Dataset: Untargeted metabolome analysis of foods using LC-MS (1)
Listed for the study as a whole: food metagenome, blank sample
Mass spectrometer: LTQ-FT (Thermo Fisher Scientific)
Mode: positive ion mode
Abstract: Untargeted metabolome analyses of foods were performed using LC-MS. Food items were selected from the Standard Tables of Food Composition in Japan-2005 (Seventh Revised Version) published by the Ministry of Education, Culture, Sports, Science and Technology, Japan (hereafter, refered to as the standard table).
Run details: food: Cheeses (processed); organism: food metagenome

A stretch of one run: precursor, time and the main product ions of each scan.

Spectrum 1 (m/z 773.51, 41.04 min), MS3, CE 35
756.687:6 755.612:13 627.384:8 626.469:100 608.454:19 580.575:5 548.590:5 452.272:6 407.144:9 339.136:11 311.031:4 305.107:4

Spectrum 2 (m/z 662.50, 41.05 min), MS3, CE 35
645.633:100 644.873:43 627.487:16 610.323:5 541.407:5 515.442:88 498.478:11 497.388:59 480.212:7 463.273:8 418.279:9 341.261:22 305.295:7 228.203:7

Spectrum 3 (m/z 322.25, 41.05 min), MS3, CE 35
305.314:100 304.511:47 288.222:4 287.141:11 263.247:18 262.297:9 245.161:7 190.135:18 175.096:30 158.096:6 156.933:14 140.027:6

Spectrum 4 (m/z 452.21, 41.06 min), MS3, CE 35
424.029:100 339.099:78

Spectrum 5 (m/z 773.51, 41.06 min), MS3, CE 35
756.608:10 755.530:11 645.547:5 627.539:13 626.470:100 608.478:19 548.244:4 424.016:5 407.126:5 339.107:15

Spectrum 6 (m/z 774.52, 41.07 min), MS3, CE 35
757.470:18 756.462:26 646.488:5 645.536:7 628.604:5 627.403:100 626.556:24 609.440:27 608.513:7 434.478:11 407.101:6 340.133:7 339.149:9

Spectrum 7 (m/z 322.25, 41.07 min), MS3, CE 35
305.294:100 304.317:31 288.165:4 287.220:12 263.152:16 190.038:11 175.112:17 158.074:9 157.100:12 140.089:5

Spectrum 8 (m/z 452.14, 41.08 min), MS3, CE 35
424.050:100 406.978:10 339.077:65

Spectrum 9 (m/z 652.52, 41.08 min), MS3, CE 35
643.512:4 609.441:8 579.537:10 570.773:6 530.468:100 521.809:9 517.031:7 245.158:7 244.196:41 227.222:6

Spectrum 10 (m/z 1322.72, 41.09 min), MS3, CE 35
1305.626:100 1304.622:82 1294.601:67 1292.909:8 1277.602:20 1223.477:18 1180.377:9 1159.759:18 1110.344:8 1078.694:69 963.630:7 915.499:22 714.229:15 616.472:8

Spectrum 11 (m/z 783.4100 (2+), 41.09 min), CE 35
1323.852:18 1322.739:74 1304.737:5 1303.735:7 1060.599:18 1059.612:35 734.005:4 710.519:5 652.502:100 643.834:7 530.452:9 244.088:10

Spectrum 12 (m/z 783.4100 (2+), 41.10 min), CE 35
1323.750:28 1322.709:41 1304.685:5 1061.729:4 1060.566:21 1059.581:28 653.519:4 652.587:100 644.004:4 530.470:7 244.179:7

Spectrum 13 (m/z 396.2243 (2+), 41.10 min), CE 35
609.457:10 608.464:47 548.441:10 453.188:16 452.141:79 435.273:26 424.045:25 387.845:16 387.233:52 378.492:21 339.113:22 323.246:16 322.275:100 166.070:13

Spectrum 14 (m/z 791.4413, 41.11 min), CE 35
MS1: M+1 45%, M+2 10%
775.527:9 774.515:54 773.548:100 663.495:16 662.514:52 645.524:18 644.513:39 627.461:12 626.457:24 339.111:4

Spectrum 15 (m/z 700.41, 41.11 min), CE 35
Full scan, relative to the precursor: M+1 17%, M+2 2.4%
681.408:11 586.383:8 569.449:15 568.360:100 567.320:22 551.353:10 550.327:13 540.409:14 471.341:7 469.266:15 468.296:6 455.357:6 356.239:6 355.272:6

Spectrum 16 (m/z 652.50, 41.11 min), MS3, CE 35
644.102:11 643.426:9 616.640:7 609.506:8 580.032:4 579.425:14 570.189:12 556.300:5 530.507:100 522.527:8 502.416:5 479.385:5 244.133:32 217.224:5

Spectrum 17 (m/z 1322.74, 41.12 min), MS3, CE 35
1305.803:100 1304.670:50 1294.649:73 1287.227:11 1277.696:9 1276.683:14 1223.639:15 1159.509:27 1078.570:44 1061.570:10 1060.677:18 958.303:10 915.567:32 616.471:20

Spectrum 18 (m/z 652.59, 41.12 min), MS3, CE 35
644.603:6 643.734:17 609.416:5 603.976:8 588.133:5 579.427:12 570.545:11 565.924:9 531.025:34 530.409:100 245.064:8 244.120:37 227.082:5 217.128:6

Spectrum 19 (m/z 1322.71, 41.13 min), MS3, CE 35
1305.627:100 1304.715:82 1294.862:58 1223.752:13 1209.587:10 1180.536:11 1159.586:22 1078.794:66 1050.788:17 924.473:17 915.812:19 798.512:10 746.331:10 616.448:12

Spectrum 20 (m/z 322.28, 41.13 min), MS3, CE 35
305.220:100 304.251:26 287.239:4 263.212:18 262.216:9 190.025:12 175.118:13 158.055:5 157.069:16

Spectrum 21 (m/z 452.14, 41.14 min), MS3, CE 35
434.317:4 424.011:100 406.887:7 339.100:94

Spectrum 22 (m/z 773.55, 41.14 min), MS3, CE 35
757.526:5 756.624:13 755.490:7 645.518:7 627.449:23 626.483:100 609.459:5 608.509:23 452.179:6 435.123:7 424.025:6 407.226:7 339.162:12 305.286:5

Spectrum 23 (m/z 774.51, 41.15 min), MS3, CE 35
757.415:26 756.434:13 645.610:11 628.519:5 627.559:100 626.464:32 609.534:25 608.660:9 452.886:5 425.093:7 340.087:8 339.026:9 312.127:5

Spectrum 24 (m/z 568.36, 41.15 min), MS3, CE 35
551.430:97 550.353:100 549.392:14 540.437:45 539.698:14 533.225:27 455.224:24 454.235:29 451.257:16 356.222:20 355.213:22 340.363:11 227.201:15 226.020:13

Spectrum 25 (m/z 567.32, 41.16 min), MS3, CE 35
550.409:96 549.344:100 539.348:56 532.286:12 470.246:10 454.745:10 454.120:21 450.520:13 433.122:13 357.210:19 355.282:84 339.242:9 337.252:17 226.056:16

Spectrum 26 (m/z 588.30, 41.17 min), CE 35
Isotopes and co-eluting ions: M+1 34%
570.388:10 569.398:6 501.214:5 500.260:14 457.280:8 456.196:44 428.262:9 423.196:5 392.225:29 374.193:17 326.162:100 308.350:4 263.203:35 197.055:15

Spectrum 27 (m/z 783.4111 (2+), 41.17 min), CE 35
1323.748:14 1322.699:69 1304.874:6 1303.715:9 1060.701:17 1059.598:42 710.454:6 652.528:100 643.726:7 530.551:9 244.240:7

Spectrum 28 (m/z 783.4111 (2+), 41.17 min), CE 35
1323.725:31 1322.693:48 1303.768:5 1061.637:7 1060.615:16 1059.609:32 734.163:5 710.565:5 652.644:100 643.690:5 244.169:6

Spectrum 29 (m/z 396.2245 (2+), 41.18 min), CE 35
609.453:11 608.449:42 548.495:9 453.112:13 452.156:76 435.324:27 424.015:24 387.863:12 387.227:43 378.490:15 339.033:23 323.305:13 322.245:100 166.070:12

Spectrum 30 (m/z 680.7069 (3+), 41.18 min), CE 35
1984.548:8 1956.733:10 883.696:10 882.813:100 874.698:32 874.028:37 819.226:61 818.563:73 791.304:7 790.266:48 635.398:18 588.962:28 583.083:36 579.144:9

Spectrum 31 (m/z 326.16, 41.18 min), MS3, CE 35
308.228:19 298.252:18 196.988:100 169.152:49

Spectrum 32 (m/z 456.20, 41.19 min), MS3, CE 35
439.246:28 438.256:21 428.271:100 411.142:7 409.970:8 357.202:27 343.175:24 338.987:10 327.251:20 227.886:11 213.066:4

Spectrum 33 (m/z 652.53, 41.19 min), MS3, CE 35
644.002:11 643.401:5 609.339:15 579.457:11 570.687:12 558.537:9 531.038:20 530.348:100 521.907:19 244.988:5 244.171:41

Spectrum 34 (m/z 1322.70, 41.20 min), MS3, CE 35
1305.753:100 1304.665:49 1294.730:85 1287.784:12 1277.617:11 1225.704:10 1223.585:18 1159.675:13 1141.419:15 1078.577:32 1062.597:13 1060.530:22 915.559:20 816.468:13

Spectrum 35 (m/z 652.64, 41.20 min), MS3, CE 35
643.870:12 630.005:6 616.563:8 609.533:12 604.505:7 579.376:9 570.712:13 561.348:7 531.047:26 530.408:100 522.929:11 521.850:15 245.061:9 244.150:30

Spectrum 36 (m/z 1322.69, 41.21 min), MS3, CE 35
1305.868:100 1304.779:91 1294.686:76 1277.635:33 1223.750:41 1159.772:19 1078.485:47 958.081:13 924.783:17 915.039:15 746.362:14 616.433:15 502.655:21 452.247:13

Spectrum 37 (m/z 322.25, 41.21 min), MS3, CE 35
305.268:100 304.245:9 287.208:10 263.131:17 262.252:8 190.174:9 175.113:21 158.173:6 157.090:9

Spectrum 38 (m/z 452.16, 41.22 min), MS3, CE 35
423.941:100 407.032:6 339.071:77

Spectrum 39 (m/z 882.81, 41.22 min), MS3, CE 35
874.723:8 873.986:92 866.784:5 865.719:100 865.052:15 808.674:6 807.886:12 790.523:5 705.170:7 645.486:10 644.453:29 591.409:8 478.928:8 478.055:10

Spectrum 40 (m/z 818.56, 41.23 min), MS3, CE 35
810.622:63 809.905:96 801.129:40 759.425:25 753.029:49 752.400:51 744.192:41 741.546:38 696.675:28 685.097:42 644.587:100 635.516:53 549.998:27 452.444:31

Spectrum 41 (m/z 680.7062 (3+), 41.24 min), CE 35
1986.922:33 1927.415:13 1926.440:19 1879.801:21 883.238:79 882.570:76 874.249:83 819.189:92 818.577:100 790.627:44 790.018:37 635.642:31 588.982:42 582.930:44

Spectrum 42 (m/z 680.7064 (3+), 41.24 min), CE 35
1989.986:19 1987.896:97 1975.218:11 1969.086:23 1960.519:8 1940.894:7 882.788:68 874.619:22 873.984:38 818.727:100 790.232:43 635.449:13 588.925:21 582.969:30

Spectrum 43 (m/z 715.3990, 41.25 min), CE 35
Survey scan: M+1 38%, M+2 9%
698.439:22 697.395:11 680.297:9 584.320:100 567.293:42 566.538:8 556.345:7 550.319:12 539.316:7 471.330:12 454.174:5

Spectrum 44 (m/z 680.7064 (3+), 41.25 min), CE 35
1990.945:24 1971.589:84 1969.369:23 1946.312:37 883.688:20 882.833:82 875.391:16 874.320:61 819.709:24 818.751:100 790.241:52 589.028:29 583.611:14 582.913:27

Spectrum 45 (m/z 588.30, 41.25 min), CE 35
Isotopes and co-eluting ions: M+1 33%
570.345:15 569.363:5 500.204:16 457.118:6 456.103:34 438.182:5 428.231:6 423.356:5 392.196:32 374.172:19 326.161:100 308.277:6 263.170:35 197.089:13

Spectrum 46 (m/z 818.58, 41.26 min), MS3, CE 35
810.717:39 809.959:100 801.836:67 752.529:41 744.479:17 743.612:36 685.391:27 676.777:19 645.467:17 644.490:62 627.472:37 594.312:21 577.271:28 322.183:21

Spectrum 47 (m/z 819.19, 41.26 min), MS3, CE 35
810.216:100 802.119:11 801.213:12 793.535:6 759.539:10 752.690:34 743.896:8 685.532:7 644.494:31 635.594:11 594.476:6 577.374:12 480.277:11 465.351:8

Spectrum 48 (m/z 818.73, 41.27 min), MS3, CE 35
810.662:16 810.060:100 801.349:55 752.822:30 743.647:17 685.196:60 678.734:12 644.525:78 635.314:14 578.908:22 577.308:21 549.402:12 480.422:16 435.409:11

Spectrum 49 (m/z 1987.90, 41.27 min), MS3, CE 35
1985.539:39 1975.558:19 1972.158:82 1967.436:34 1937.140:19 1933.843:18 1930.145:19 1915.164:22 1912.083:15 1891.931:15 1888.722:23 1861.271:100 1854.109:31 1835.789:16

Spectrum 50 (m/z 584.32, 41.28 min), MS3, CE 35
567.340:100 566.490:28 556.415:21 550.234:23 549.318:16 539.432:13 522.361:14 471.272:20 452.065:9 358.244:13 357.212:13 341.352:17 340.401:8 244.129:8

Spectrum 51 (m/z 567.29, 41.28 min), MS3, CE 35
550.263:100 549.452:43 539.330:50 532.225:23 522.301:54 521.145:8 504.391:6 454.241:21 453.179:10 436.697:9 425.137:13 407.282:6 340.478:5 244.146:6

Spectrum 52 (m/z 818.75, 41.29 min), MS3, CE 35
810.688:40 810.036:100 802.080:17 801.359:44 752.754:53 743.680:13 685.184:27 644.535:48 627.493:18 577.231:20 532.280:17 480.333:13 452.385:20 339.336:14

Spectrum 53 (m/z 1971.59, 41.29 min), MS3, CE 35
1963.207:47 1961.028:59 1942.635:71 1939.750:100 1934.299:56 1933.572:15 1929.290:24 1928.242:25 1927.408:45 1926.540:33 1904.477:18 1894.216:25 1881.529:19 1721.377:16

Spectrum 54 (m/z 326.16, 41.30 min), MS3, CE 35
308.150:21 298.188:14 228.984:5 196.988:100 169.022:46

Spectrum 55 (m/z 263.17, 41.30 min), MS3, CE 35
245.324:30 216.988:100 166.035:98 135.694:29

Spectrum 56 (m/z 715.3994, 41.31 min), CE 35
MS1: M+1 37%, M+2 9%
698.505:21 697.565:16 680.283:10 584.319:100 567.304:43 566.561:8 556.320:7 550.283:14 539.304:10 522.410:5 471.323:11 454.191:5

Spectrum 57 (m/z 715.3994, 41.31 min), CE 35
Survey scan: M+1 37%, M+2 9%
699.532:6 698.455:21 697.551:13 681.365:6 680.395:9 585.371:30 584.299:100 568.288:11 567.225:52 556.343:7 550.258:11 539.239:7 471.222:11 454.258:4

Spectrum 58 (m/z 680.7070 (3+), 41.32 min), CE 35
1998.694:8 1995.160:9 1974.358:13 1958.371:11 1945.494:7 883.226:48 882.579:39 874.294:67 819.643:15 818.749:100 790.277:37 635.615:21 588.954:24 583.033:32

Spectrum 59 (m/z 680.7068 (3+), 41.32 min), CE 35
1987.966:17 1985.451:35 1975.768:34 1941.096:7 1932.182:8 882.814:79 874.598:19 873.987:37 818.745:100 790.239:46 635.583:17 588.856:22 582.942:22 277.004:8

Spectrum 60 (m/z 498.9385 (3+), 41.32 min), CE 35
625.120:100 589.571:23 247.001:7 219.046:5

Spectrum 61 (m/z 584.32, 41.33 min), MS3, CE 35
567.325:100 566.466:28 556.361:15 550.274:32 549.445:10 539.099:11 522.333:19 471.198:23 452.149:7 358.153:14 357.109:12 341.219:19 340.166:7 244.109:6

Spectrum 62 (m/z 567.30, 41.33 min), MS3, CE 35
550.335:100 549.368:33 539.261:60 532.310:17 522.263:50 454.302:20 453.266:16 452.163:6 436.176:4 435.139:9 425.091:13 407.134:8 341.212:8 324.066:5

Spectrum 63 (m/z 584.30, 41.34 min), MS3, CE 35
567.383:100 566.443:38 556.381:21 550.311:27 549.484:15 539.241:12 471.294:18 470.277:11 453.258:10 452.180:12 358.296:9 357.269:18 341.343:19 340.240:10

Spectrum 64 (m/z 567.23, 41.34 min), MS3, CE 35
550.342:100 549.438:53 539.351:30 538.665:7 532.359:24 522.198:56 454.140:26 453.178:18 452.328:8 436.032:8 425.233:20 407.229:7 340.617:5 323.782:6

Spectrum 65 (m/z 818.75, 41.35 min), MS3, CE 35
810.554:37 809.933:93 801.827:38 801.126:24 752.756:100 743.987:17 676.639:24 645.453:17 644.531:77 635.505:25 627.577:20 594.300:20 577.429:27 576.632:17

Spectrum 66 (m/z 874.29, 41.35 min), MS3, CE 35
866.157:67 865.463:89 808.090:54 799.364:31 755.003:31 705.472:46 685.294:65 659.535:40 645.564:44 644.569:86 627.471:41 478.242:100 378.951:36 351.366:31

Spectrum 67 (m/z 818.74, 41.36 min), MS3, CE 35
810.671:18 809.945:100 801.255:71 752.853:28 696.606:14 685.077:37 645.561:16 644.545:86 635.429:20 627.396:29 577.337:28 549.312:18 480.505:13 464.167:17

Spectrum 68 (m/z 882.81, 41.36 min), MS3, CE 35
873.976:59 865.698:100 865.097:18 817.693:6 817.032:6 808.116:13 644.479:25 478.197:11

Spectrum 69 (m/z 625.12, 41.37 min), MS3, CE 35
616.554:15 615.949:39 608.545:8 607.101:7 589.611:23 541.017:100 532.033:15 467.616:16 316.136:8

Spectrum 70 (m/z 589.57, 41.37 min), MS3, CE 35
581.205:6 580.411:19 541.291:9 531.990:4 467.553:100 461.399:7 458.415:8 245.142:38 217.030:21

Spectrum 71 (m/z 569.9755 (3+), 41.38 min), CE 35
731.695:100 696.113:61 488.162:16 247.042:6

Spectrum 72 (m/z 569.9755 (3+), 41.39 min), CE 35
732.547:11 731.717:100 697.050:6 696.205:60 488.225:19 318.101:5 247.076:8

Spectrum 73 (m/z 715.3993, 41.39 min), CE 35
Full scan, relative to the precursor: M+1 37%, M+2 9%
698.480:19 697.557:16 680.346:8 584.309:100 567.307:47 566.569:8 556.351:8 550.362:12 549.515:5 539.285:9 522.271:5 471.232:11

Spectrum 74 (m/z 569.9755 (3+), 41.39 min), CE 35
732.610:14 731.717:100 696.644:38 696.001:34 488.248:19 318.110:6 247.027:9 219.220:4

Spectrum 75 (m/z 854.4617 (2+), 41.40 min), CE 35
1390.704:12 1146.687:22 1129.600:8 821.514:7 788.671:83 779.396:8 739.130:12 731.607:50 723.080:16 696.087:100 687.589:24 665.606:13 630.038:16 574.081:18

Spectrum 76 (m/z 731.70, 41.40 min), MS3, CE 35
723.635:17 722.899:71 714.130:26 695.958:14 674.562:18 666.116:32 665.472:100 656.657:27 648.086:11 647.413:42 641.447:12 639.012:21 616.003:30 573.928:55

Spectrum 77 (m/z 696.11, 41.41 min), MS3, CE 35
687.426:19 674.394:8 647.308:5 638.840:5 630.083:67 621.043:11 580.602:12 574.072:100 570.236:5 565.420:14 507.999:13

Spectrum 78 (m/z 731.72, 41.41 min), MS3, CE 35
723.688:9 723.065:35 722.450:9 714.160:13 696.050:8 674.354:9 665.698:100 656.753:24 647.583:56 639.597:7 638.898:15 616.147:21 581.482:10 574.163:35

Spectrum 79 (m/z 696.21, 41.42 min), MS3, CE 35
687.661:49 674.477:5 647.554:8 630.118:57 621.313:11 616.179:8 581.583:4 580.758:10 575.202:6 574.069:100 565.997:4 565.345:15 508.012:11

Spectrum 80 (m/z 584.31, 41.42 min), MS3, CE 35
567.311:100 566.480:27 556.427:19 550.306:29 549.374:17 539.373:16 522.323:13 471.306:23 454.318:9 452.148:9 358.258:20 357.206:14 341.244:13 340.374:10

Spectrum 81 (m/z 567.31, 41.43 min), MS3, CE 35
550.360:100 549.447:42 539.327:46 532.231:26 522.252:47 454.283:25 453.437:11 452.524:16 435.602:6 434.757:7 425.343:15 409.053:6 407.173:6 244.068:6

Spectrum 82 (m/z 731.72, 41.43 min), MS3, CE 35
723.323:66 722.591:16 714.198:12 695.956:7 674.381:8 665.635:100 656.736:19 647.653:41 641.478:8 639.168:24 616.180:17 581.961:11 581.354:6 574.136:38

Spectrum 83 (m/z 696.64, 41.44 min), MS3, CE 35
687.688:35 647.644:8 630.667:20 630.017:37 621.342:6 615.861:8 580.556:12 574.904:11 574.117:100 565.922:7 565.262:8 542.349:5 508.216:12 499.570:6

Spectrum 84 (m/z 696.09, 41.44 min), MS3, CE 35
687.437:35 673.273:7 647.686:17 630.505:25 629.862:61 621.443:7 616.600:8 615.990:8 580.315:14 574.886:12 573.995:100 565.447:24 507.852:10 498.972:6

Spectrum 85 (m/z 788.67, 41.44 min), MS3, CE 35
780.175:46 779.458:99 770.587:31 739.209:46 704.800:20 689.523:19 666.599:24 665.601:94 656.682:63 631.413:18 630.581:20 629.880:100 620.886:47 572.717:19

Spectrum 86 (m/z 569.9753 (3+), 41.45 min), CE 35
731.677:100 696.175:55 488.166:18 247.024:7

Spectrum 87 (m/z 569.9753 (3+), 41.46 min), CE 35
731.820:100 697.062:5 696.184:54 488.211:14 246.982:7

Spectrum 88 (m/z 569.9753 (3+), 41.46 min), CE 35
732.594:16 731.744:100 697.120:10 696.210:62 488.305:21 318.120:6 246.990:8

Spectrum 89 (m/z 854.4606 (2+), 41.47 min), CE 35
1390.660:11 1147.614:10 1146.661:18 846.030:16 789.139:46 788.486:54 779.736:12 738.900:8 731.700:69 723.184:19 696.151:100 687.574:28 630.135:16 574.166:15

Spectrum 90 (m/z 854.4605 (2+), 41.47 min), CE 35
1390.808:15 1146.730:25 1129.570:10 837.196:7 821.612:9 788.689:85 779.699:12 731.645:58 722.920:19 696.053:100 687.387:30 665.576:11 630.080:20 573.983:12

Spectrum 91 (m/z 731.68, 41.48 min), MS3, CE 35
722.915:74 714.100:16 674.390:23 666.146:25 665.456:100 656.606:39 647.586:53 638.860:23 616.129:23 581.567:8 574.077:52 565.354:17 542.413:8 508.129:10
